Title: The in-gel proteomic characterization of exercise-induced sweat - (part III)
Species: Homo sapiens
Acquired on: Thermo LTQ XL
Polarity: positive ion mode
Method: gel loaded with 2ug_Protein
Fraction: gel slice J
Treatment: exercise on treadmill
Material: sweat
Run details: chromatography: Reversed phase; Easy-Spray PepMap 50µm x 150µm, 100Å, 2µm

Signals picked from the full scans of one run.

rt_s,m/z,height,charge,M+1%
2395,937.148,1.8e5,-,-
2399,355.233,1.7e5,-,-
2405,869.671,4.0e5,-,-
2405,940.952,3.2e5,-,-
2405,743.371,1.9e5,-,-
2405,682.846,1.7e5,-,-
2405,1056.510,1.6e5,-,-
2405,601.365,1.6e5,-,-
2405,880.478,1.3e5,-,-
2410,690.376,4.0e5,-,-
2410,640.347,3.3e5,-,-
2410,772.396,3.3e5,-,-
2410,931.470,3.2e5,-,-
2410,646.823,2.9e5,-,-
2410,697.744,2.3e5,-,-
2410,911.777,2.2e5,-,-
2410,713.364,1.9e5,-,-
2416,515.265,3.8e5,3,98
2416,783.431,3.3e5,1,42
2416,674.333,2.8e5,-,-
2416,964.059,2.7e5,-,-
2416,593.259,2.1e5,-,-
2422,571.268,1.6e5,-,-
2422,639.828,1.4e5,-,-
2428,938.952,2.3e5,-,-
2428,713.614,2.0e5,-,-
2428,507.246,1.3e5,-,-
2428,597.344,1.2e5,-,-
2428,1042.532,1.1e5,-,-
2428,765.361,1.1e5,-,-
2428,1053.172,7.7e4,-,-
2434,1409.739,3.4e5,-,-
2434,641.843,3.3e5,-,-
2434,827.932,3.3e5,-,-
2434,1258.707,2.4e5,-,-
2434,900.476,2.2e5,-,-
2434,1001.532,2.1e5,2,143
2434,871.681,2.0e5,-,-
2434,554.304,1.2e5,-,-
2434,655.312,1.0e5,-,-
